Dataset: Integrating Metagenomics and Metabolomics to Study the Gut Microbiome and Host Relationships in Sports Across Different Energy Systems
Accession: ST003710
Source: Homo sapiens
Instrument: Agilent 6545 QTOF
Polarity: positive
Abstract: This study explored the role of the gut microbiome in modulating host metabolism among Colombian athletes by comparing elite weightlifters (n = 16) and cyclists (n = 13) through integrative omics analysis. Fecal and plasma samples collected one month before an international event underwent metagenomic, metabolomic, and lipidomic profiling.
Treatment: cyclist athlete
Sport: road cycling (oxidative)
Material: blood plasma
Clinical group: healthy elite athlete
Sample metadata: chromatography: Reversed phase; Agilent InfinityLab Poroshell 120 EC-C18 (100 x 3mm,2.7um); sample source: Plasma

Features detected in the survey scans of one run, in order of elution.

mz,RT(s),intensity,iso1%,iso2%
106.086,522,3.8e3,-,-
538.352,522,3.5e3,-,-
994.175,522,1.8e3,-,-
1091.183,522,1.5e3,73,-
994.501,522,1.4e3,-,-
1097.550,522,1.4e3,-,-
1034.276,522,1.3e3,-,-
1066.116,522,1.2e3,-,-
391.285,523,6.4e3,-,-
980.003,523,4.6e3,-,-
337.253,523,2.7e3,-,-
147.117,523,2.6e3,-,-
980.449,523,2.3e3,-,-
954.042,523,2.2e3,253,-
994.281,523,2.2e3,-,-
159.117,523,2.0e3,-,-
1092.427,523,1.8e3,-,-
1073.852,523,1.6e3,-,-
105.070,523,1.5e3,-,-
119.087,523,1.5e3,-,-
121.101,523,1.2e3,-,-
342.264,524,6.7e3,-,-
1073.051,524,2.4e3,-,-
93.984,524,1.7e3,-,-
994.059,524,1.6e3,113,-
1014.271,524,1.4e3,-,-
107.086,524,1.4e3,-,-
1073.985,524,1.2e3,-,-
1086.486,525,4.5e3,-,-
1086.614,525,4.3e3,113,-
1086.729,525,3.5e3,-,-
236.237,525,3.4e3,-,-
244.263,525,2.0e3,-,-
1091.814,525,1.6e3,73,-
1096.555,525,1.2e3,104,-
966.613,526,7.8e3,-,-
81.938,526,4.6e3,-,-
1094.178,526,1.9e3,-,-
966.445,526,1.2e3,-,-
966.501,527,6.3e3,111,-
967.058,527,3.5e3,-,-
1094.053,527,2.3e3,-,-
1089.810,527,2.1e3,79,-
1094.306,527,2.0e3,-,-
1090.058,527,1.7e3,-,-
1094.428,527,1.7e3,-,-
986.728,527,1.4e3,-,-
1087.376,528,7.0e3,-,-
966.389,528,6.9e3,-,-
1071.807,528,6.8e3,-,-
1087.240,528,6.3e3,-,-
93.034,528,3.9e3,-,-
967.274,528,1.7e3,-,-
1074.424,528,1.6e3,-,-
1091.688,528,1.3e3,-,-
966.554,528,1.2e3,97,-
1071.680,529,8.6e3,-,-
1087.491,529,6.4e3,-,-
966.724,529,5.7e3,-,-
966.948,529,4.0e3,-,-
952.161,529,3.1e3,98,-
121.040,529,2.4e3,-,-
1090.182,529,2.3e3,-,-
952.051,529,2.2e3,174,-
1089.932,529,1.5e3,113,-
972.715,529,1.2e3,-,-
952.272,530,3.3e3,-,-
1071.359,530,3.0e3,-,-
952.603,530,2.8e3,-,-
1071.236,530,2.8e3,65,-
1071.613,530,2.7e3,-,-
1088.000,530,2.0e3,-,-
200.238,530,2.0e3,-,-
1077.916,530,2.0e3,-,-
1071.862,530,1.5e3,-,-
1080.789,530,1.3e3,-,-
440.278,531,6.2e3,-,-
456.333,531,3.2e3,-,-
1071.491,531,2.9e3,-,-
1058.672,531,2.1e3,-,-
109.101,531,2.1e3,-,-
1058.552,531,1.8e3,-,-
165.163,531,1.7e3,-,-
1058.423,531,1.7e3,-,-
1070.802,532,3.4e3,-,-
450.321,532,1.7e3,-,-
207.174,532,1.6e3,-,-
472.304,533,8.4e3,36,-
342.265,533,7.1e3,-,-
106.942,533,1.7e3,-,-
980.382,533,1.6e3,-,-
135.117,533,1.4e3,-,-
1094.546,534,1.3e3,-,-
290.316,535,3.0e3,-,-
357.279,535,2.9e3,-,-
1083.439,535,1.8e3,-,-
235.005,536,4.1e3,-,-
1082.937,536,3.1e3,-,-
718.279,536,2.3e3,-,-
250.030,536,1.9e3,-,-
223.006,536,1.6e3,-,-
118.099,536,1.3e3,-,-
332.317,537,3.9e3,-,-
209.154,537,3.4e3,-,-
1066.931,537,2.6e3,72,-
1066.676,537,1.6e3,151,-
1082.687,537,1.5e3,198,-
1083.062,538,4.4e3,-,-
512.335,538,2.6e3,-,-
1082.814,538,2.5e3,89,-
70.942,538,1.8e3,-,-
1066.808,539,2.7e3,66,-
121.064,539,2.5e3,-,-
272.259,541,3.0e3,-,-
1067.054,541,2.6e3,-,-
121.072,541,1.4e3,-,-
90.948,543,5.2e3,-,-
214.253,543,3.9e3,-,-
242.284,543,1.2e3,-,-
209.060,544,8.0e3,-,-
412.307,544,2.1e3,-,-
965.832,544,1.6e3,-,-
67.998,544,1.4e3,-,-
1086.818,546,1.5e3,-,-
414.301,547,7.9e3,-,-
432.311,547,3.8e3,-,-
286.275,547,3.0e3,-,-
450.321,547,2.9e3,-,-
1087.677,547,1.2e3,-,-
258.280,548,1.3e3,-,-
616.177,549,1.3e3,-,-
106.086,550,5.3e3,-,-
356.281,550,5.0e3,23,-
332.297,550,2.9e3,-,-
102.091,550,1.7e3,-,-
268.264,551,3.0e3,-,-
212.238,551,1.4e3,-,-
388.307,553,2.0e3,-,-
165.055,553,1.5e3,-,-
117.935,553,1.3e3,-,-
262.253,554,8.0e3,23,-
135.044,554,5.4e3,-,-
378.241,554,4.9e3,26,-
153.055,554,4.3e3,-,-
251.128,554,4.1e3,-,-
139.039,554,1.7e3,-,-
365.175,554,1.3e3,-,-
286.144,556,7.0e3,-,-
237.112,556,5.3e3,-,-
311.186,556,3.0e3,-,-
333.168,556,2.7e3,-,-
382.296,556,2.5e3,-,-
255.123,557,2.6e3,-,-
93.955,557,1.5e3,-,-
122.055,557,1.3e3,-,-
222.113,558,1.4e3,-,-
293.176,558,1.3e3,-,-
540.367,559,3.5e3,33,-
316.285,559,1.9e3,-,-
348.990,559,1.5e3,-,-
466.294,560,3.2e3,-,-
100.957,561,1.9e3,-,-
316.249,562,6.4e3,-,-
458.348,562,4.9e3,-,-
118.942,562,1.6e3,-,-
368.280,563,4.6e3,-,-
1088.832,564,2.0e3,-,-
1088.443,565,5.1e3,-,-
966.454,565,4.6e3,-,-
416.214,565,4.5e3,-,-
286.144,565,3.8e3,-,-
1087.688,565,3.2e3,78,35
1023.006,565,2.7e3,-,-
1090.682,565,2.5e3,-,-
966.500,565,2.4e3,-,-
1079.872,565,2.1e3,112,-
1090.939,565,2.1e3,-,-
1087.811,565,1.9e3,177,-
1024.768,565,1.9e3,-,-
1091.059,565,1.8e3,58,-
1087.988,565,1.6e3,208,-
1023.241,566,8.1e3,21,-
1023.475,566,7.7e3,-,-
1086.942,566,7.4e3,149,-
1087.500,566,6.7e3,42,21
1023.180,566,6.6e3,20,-
1023.587,566,6.2e3,28,-
1015.943,566,6.1e3,-,-
1023.124,566,5.8e3,-,-
1015.529,566,4.7e3,-,-
1023.649,566,4.4e3,41,-
966.559,566,3.8e3,-,-
1016.123,566,3.7e3,-,-
1023.067,566,3.5e3,-,-
959.552,566,2.8e3,-,-
1082.687,566,2.6e3,-,-
966.780,566,2.3e3,-,-
702.343,566,2.3e3,-,-
1088.627,566,2.2e3,76,-
966.278,566,2.0e3,161,-
1015.415,566,2.0e3,-,-
1022.943,566,1.8e3,-,-
1082.811,566,1.7e3,-,-
1026.830,566,1.6e3,-,-
1026.475,566,1.6e3,-,-
915.688,566,1.4e3,-,-
1026.350,566,1.4e3,-,-
1024.883,566,1.4e3,-,-
520.340,566,1.3e3,-,-
915.852,566,1.3e3,-,-
1015.762,567,8.2e3,-,-
1078.935,567,7.9e3,127,-
1015.882,567,7.9e3,14,-
1015.822,567,7.6e3,-,-
1015.709,567,7.0e3,-,-
1015.649,567,6.9e3,-,-
1023.532,567,6.2e3,-,-
1087.566,567,5.9e3,44,20
1016.063,567,4.9e3,42,-
1079.561,567,4.5e3,48,-
959.503,567,4.4e3,-,-
1079.623,567,4.2e3,58,-
959.444,567,3.8e3,-,-
1078.808,567,3.7e3,45,-
1079.681,567,3.3e3,87,-
959.332,567,3.2e3,-,-
1016.178,567,3.1e3,54,-
1071.056,567,2.9e3,-,-
1016.231,567,2.8e3,45,-
966.341,567,2.5e3,60,-
959.664,567,2.3e3,-,-
1082.557,567,2.3e3,-,-
1079.741,567,2.1e3,81,-
1023.827,567,2.0e3,-,-
1082.495,567,1.9e3,-,-
288.155,567,1.9e3,-,-
966.901,567,1.8e3,-,-
1072.997,567,1.7e3,-,-
1017.352,567,1.7e3,-,-
1082.369,567,1.6e3,-,-
1070.936,567,1.5e3,-,-
1026.414,567,1.5e3,-,-
248.124,567,1.4e3,-,-
1089.820,567,1.4e3,-,-
1088.766,567,1.4e3,-,-
1083.070,567,1.4e3,-,-
1026.648,567,1.2e3,-,-
1080.924,567,1.2e3,76,-
1015.588,568,5.8e3,-,-
1086.872,568,3.9e3,-,-
966.394,568,3.5e3,96,-
1023.712,568,2.9e3,53,-
1080.438,568,2.3e3,40,-
1015.476,568,2.2e3,-,-
1082.745,568,2.2e3,-,-
1082.793,568,2.0e3,-,-
1026.591,568,1.8e3,-,-
1008.343,568,1.7e3,-,-
1087.826,568,1.7e3,-,-
1085.989,568,1.6e3,70,-
1082.927,568,1.5e3,-,-
1085.916,568,1.4e3,-,-
1016.303,568,1.4e3,77,-
1026.528,568,1.4e3,-,-
1073.059,568,1.3e3,-,-
1087.623,569,5.6e3,-,-
1071.184,569,4.6e3,-,-
1071.304,569,4.4e3,-,-
1071.123,569,4.3e3,-,-
1078.876,569,3.9e3,-,-
1071.245,569,3.7e3,-,-
1071.497,569,3.2e3,-,-
1072.742,569,2.8e3,-,-
1008.401,569,2.4e3,-,-
1072.808,569,2.3e3,-,-
959.278,569,2.2e3,107,-
1070.865,569,2.1e3,186,-
1086.054,569,2.0e3,-,-
1082.620,569,1.8e3,-,-
1071.690,569,1.5e3,97,-
1008.283,569,1.5e3,-,-
1019.053,569,1.5e3,-,-
1090.434,569,1.4e3,-,-
1009.823,569,1.4e3,-,-
119.086,569,1.3e3,-,-
1090.614,569,1.2e3,-,-
1009.639,569,1.2e3,-,-
1008.114,570,2.4e3,-,-
1071.434,570,2.4e3,-,-
1008.461,570,2.2e3,-,-
1086.307,570,2.2e3,-,-
1072.871,570,1.9e3,-,-
1072.932,570,1.9e3,-,-
1080.504,570,1.9e3,-,-
1008.297,570,1.8e3,-,-
433.331,570,1.7e3,-,-
1008.173,570,1.7e3,-,-
1071.622,570,1.7e3,-,-
1017.000,570,1.6e3,-,-
1009.879,570,1.5e3,-,-
117.935,570,1.2e3,-,-
1008.232,571,2.7e3,-,-
277.253,571,2.0e3,-,-
1008.529,571,2.0e3,-,-
1019.114,571,1.4e3,-,-
1080.814,571,1.3e3,75,-
214.253,572,3.8e3,-,-
57.935,572,1.7e3,-,-
1071.558,572,1.5e3,-,-
1008.587,573,1.3e3,-,-
316.285,575,5.5e3,-,-
165.054,575,1.4e3,-,-
272.259,576,2.3e3,-,-
1080.484,576,1.4e3,-,-
959.454,576,1.2e3,-,-
358.296,577,4.9e3,-,-
87.924,577,1.6e3,-,-
959.281,577,1.5e3,-,-
105.033,579,3.3e3,-,-
270.279,579,2.7e3,-,-
583.254,580,4.4e3,46,-
660.374,580,1.6e3,-,-
1015.709,580,1.4e3,-,-
195.121,580,1.3e3,-,-
93.984,580,1.3e3,-,-
1023.598,580,1.2e3,-,-
582.247,581,4.0e3,-,-
1071.125,581,2.3e3,-,-
67.998,583,1.6e3,-,-
228.269,585,3.8e3,-,-
222.113,585,1.3e3,-,-
1087.558,585,1.3e3,-,-
623.343,587,6.7e3,-,-
394.295,587,2.1e3,-,-
1023.485,587,1.3e3,-,-
165.091,588,1.3e3,-,-
1015.820,589,1.4e3,-,-
516.308,590,4.8e3,-,-
85.945,590,2.7e3,-,-
329.317,591,3.4e3,-,-
235.133,591,1.9e3,-,-
122.054,591,1.6e3,-,-
1087.167,592,2.6e3,-,-
113.963,593,1.9e3,-,-
258.280,593,1.5e3,-,-
493.312,594,1.5e3,-,-
492.308,595,1.9e3,-,-
184.073,597,7.6e3,-,-
129.055,597,6.3e3,-,-
105.070,597,5.0e3,-,-
104.062,597,4.7e3,-,-
147.065,597,4.7e3,-,-
117.070,597,4.2e3,-,-
103.054,597,4.2e3,-,-
91.054,597,3.9e3,-,-
295.118,597,3.4e3,-,-
263.129,597,2.4e3,-,-
446.254,597,2.3e3,-,-
111.044,597,2.3e3,-,-
530.369,597,1.9e3,-,-
69.034,597,1.4e3,-,-
102.947,597,1.3e3,-,-
133.065,598,4.4e3,-,-
207.138,598,2.0e3,-,-
177.128,599,5.7e3,14,-
235.206,599,1.9e3,-,-
1079.256,599,1.4e3,-,-
128.951,599,1.4e3,-,-
149.060,600,3.6e3,-,-
273.110,600,3.1e3,-,-
195.066,600,1.8e3,-,-
112.100,600,1.5e3,-,-
1079.378,600,1.3e3,-,-
121.028,602,4.1e3,-,-
201.128,602,3.1e3,-,-
243.138,602,2.3e3,-,-
95.049,602,1.9e3,-,-
106.086,603,5.6e3,-,-
167.071,603,5.2e3,-,-
77.039,603,4.5e3,-,-
270.243,603,1.2e3,-,-
310.236,604,4.7e3,24,-
1079.187,604,1.3e3,-,-
362.246,605,3.8e3,30,-
344.280,606,4.1e3,32,-
121.040,606,1.4e3,-,-
1079.316,607,1.4e3,-,-
1087.250,607,1.2e3,-,-
158.191,608,1.6e3,-,-
288.200,609,1.3e3,-,-
370.296,610,4.3e3,-,-
492.309,610,2.0e3,-,-
544.341,610,1.4e3,-,-
585.270,611,7.5e3,36,-
584.263,611,5.7e3,-,-
90.948,611,4.8e3,-,-
119.086,612,3.8e3,-,-
228.269,612,2.4e3,-,-
583.255,612,1.9e3,-,-
1087.199,612,1.2e3,-,-
